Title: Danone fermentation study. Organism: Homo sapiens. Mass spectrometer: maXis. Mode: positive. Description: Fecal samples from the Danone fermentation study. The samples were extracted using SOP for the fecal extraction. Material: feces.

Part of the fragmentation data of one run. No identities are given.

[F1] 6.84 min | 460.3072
{"data": [[147.1122, 3], [171.1105, 2], [175.9449, 2], [199.1469, 4], [209.1372, 3], [219.1399, 2], [231.1380, 4], [244.8667, 3], [249.1527, 2], [249.1940, 3], [271.1973, 2], [276.0688, 3], [299.2470, 3], [367.2985, 2], [386.8192, 4], [399.3235, 2], [425.3384, 3], [441.3179, 4], [442.3108, 3], [442.3951, 3], [449.8323, 3], [454.2496, 2], [455.3719, 3], [456.2978, 2], [457.2658, 3], [457.3488, 100], [458.2811, 3], [458.3540, 51]]}

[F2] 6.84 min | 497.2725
{"data": [[119.0834, 11], [121.1005, 10], [133.0832, 11], [147.1205, 12], [153.0778, 15], [165.1119, 11], [177.1130, 12], [179.1027, 11], [219.1376, 11], [226.9383, 16], [248.2023, 15], [281.0589, 12], [317.1950, 15], [334.1961, 11], [377.2496, 11], [408.9774, 10], [410.1022, 13], [442.2267, 10], [459.3462, 17], [479.3424, 21], [479.3895, 18], [480.3902, 26], [481.3791, 11], [481.9284, 14], [494.3398, 11], [495.3097, 26], [495.3614, 32], [497.2737, 100]]}

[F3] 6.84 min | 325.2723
{"data": [[109.0655, 7], [124.1185, 6], [153.1266, 6], [175.1441, 5], [182.1230, 4], [209.1478, 7], [225.1806, 6], [230.9951, 5], [264.2435, 6], [269.1302, 8], [273.2511, 7], [290.2533, 4], [292.0831, 4], [307.2642, 10], [308.2284, 7], [309.2629, 4], [323.2570, 7], [325.2710, 100]]}

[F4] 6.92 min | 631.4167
{"data": [[109.1084, 7], [123.0810, 8], [164.9299, 11], [186.9087, 7], [261.1071, 9], [285.9676, 7], [304.1809, 7], [312.2647, 6], [326.2008, 6], [337.1027, 33], [338.0966, 9], [367.1860, 6], [409.1255, 11], [447.0410, 6], [547.7350, 6], [556.7604, 7], [598.3619, 8], [610.3039, 7], [611.4716, 19], [615.4722, 8], [625.8738, 6], [628.4325, 8], [628.4848, 9], [629.2365, 22], [629.3452, 9], [629.4118, 13], [629.5053, 13], [631.4207, 100]]}

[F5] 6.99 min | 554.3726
{"data": [[97.0041, 2], [117.9593, 3], [121.0258, 2], [125.0971, 3], [151.0745, 3], [152.0768, 4], [215.1432, 3], [216.9282, 3], [232.1318, 4], [251.1292, 3], [260.9557, 3], [273.1874, 3], [373.2810, 3], [377.1812, 3], [466.3844, 2], [485.3428, 5], [493.3322, 6], [495.3257, 3], [499.9307, 3], [510.3422, 3], [515.3156, 4], [537.4353, 5], [538.4313, 5], [545.5894, 3], [551.2847, 3], [551.3541, 9], [551.6369, 4], [554.3747, 100]]}

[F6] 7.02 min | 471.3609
{"data": [[85.1004, 6], [98.1028, 5], [128.9553, 5], [130.0847, 7], [142.9467, 12], [143.0672, 5], [157.1239, 6], [161.1326, 8], [163.0257, 5], [196.1336, 5], [202.9508, 5], [208.1310, 6], [210.1175, 6], [231.1271, 5], [271.0830, 5], [319.1827, 5], [337.1049, 10], [361.2550, 5], [363.1641, 5], [372.2657, 5], [403.2323, 6], [407.3391, 5], [409.3103, 9], [425.3512, 6], [453.3416, 13], [468.3334, 5], [469.3307, 12], [471.3609, 100]]}

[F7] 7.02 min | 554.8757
{"data": [[81.0269, 5], [90.9788, 4], [117.9608, 4], [151.0712, 4], [154.0900, 4], [183.2074, 4], [186.1233, 16], [203.1745, 5], [223.9207, 4], [244.1643, 7], [255.0774, 7], [327.1898, 7], [331.2109, 4], [389.2273, 4], [467.3965, 4], [487.3170, 5], [489.3535, 4], [491.3176, 5], [493.3298, 4], [495.3521, 4], [499.2442, 4], [506.3312, 4], [523.3878, 4], [537.4381, 10], [539.4398, 4], [552.3673, 4], [553.3177, 5], [554.8726, 100]]}

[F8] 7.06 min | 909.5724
{"data": [[164.9212, 3], [168.0746, 4], [203.1110, 4], [226.9535, 6], [251.0878, 3], [254.8987, 5], [261.0899, 5], [329.3745, 3], [414.3205, 3], [421.2042, 3], [470.3300, 3], [477.0426, 3], [507.3610, 3], [507.7961, 4], [543.3718, 4], [601.4448, 4], [717.4365, 3], [737.3862, 3], [760.6660, 3], [779.3148, 3], [805.5247, 4], [863.5709, 14], [864.5669, 6], [865.5598, 5], [905.5541, 6], [905.6066, 4], [906.4942, 7], [909.5799, 100]]}

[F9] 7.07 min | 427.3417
{"data": [[83.0845, 8], [90.9775, 10], [95.0834, 4], [101.0731, 7], [133.1040, 5], [155.0996, 5], [161.1307, 5], [185.1493, 6], [213.0811, 5], [213.1248, 5], [217.1957, 5], [219.1354, 5], [242.2015, 5], [281.1376, 6], [303.3170, 5], [307.2191, 5], [311.2901, 5], [312.2952, 5], [352.1277, 6], [366.9207, 7], [381.2621, 7], [409.2881, 6], [425.2115, 5], [425.2954, 5], [425.3185, 6], [425.3441, 7], [425.4298, 5], [427.3411, 100]]}

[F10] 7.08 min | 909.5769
{"data": [[158.9616, 6], [226.9512, 4], [231.1566, 5], [241.0579, 4], [244.8723, 4], [301.8342, 4], [357.1293, 5], [371.2582, 5], [427.9986, 5], [439.2809, 4], [513.3897, 5], [514.7692, 4], [520.3925, 4], [548.8940, 4], [597.3281, 4], [702.8597, 4], [717.4969, 4], [754.3351, 4], [787.5037, 4], [805.5225, 5], [806.5087, 5], [832.5316, 4], [863.5626, 9], [905.5007, 5], [905.6306, 8], [906.5554, 9], [907.6522, 7], [909.5749, 100]]}

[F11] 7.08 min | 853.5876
{"data": [[147.1053, 7], [149.0618, 10], [209.1112, 6], [226.9502, 10], [258.2835, 6], [262.9067, 7], [294.9029, 6], [302.8372, 6], [335.1493, 9], [381.1514, 6], [399.1704, 6], [400.2715, 7], [432.9081, 7], [446.9092, 9], [497.2498, 7], [563.9824, 7], [565.1507, 6], [585.4487, 8], [721.5139, 7], [808.0159, 25], [811.0100, 11], [834.2744, 7], [849.6077, 9], [850.5673, 7], [850.6290, 9], [851.0461, 7], [851.5296, 26], [853.5833, 100]]}

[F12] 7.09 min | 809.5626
{"data": [[131.0865, 3], [132.9883, 3], [133.0856, 3], [177.1519, 2], [265.1129, 3], [279.1716, 3], [330.8996, 3], [337.1023, 5], [338.1148, 3], [353.2646, 3], [376.9130, 3], [413.8518, 3], [443.3477, 3], [461.3749, 3], [480.3674, 3], [491.3293, 5], [561.2104, 3], [592.4788, 3], [624.3300, 3], [722.9141, 3], [789.5002, 3], [805.4360, 3], [805.5484, 3], [806.4562, 5], [806.5417, 5], [806.5939, 3], [807.5052, 3], [809.5619, 100]]}
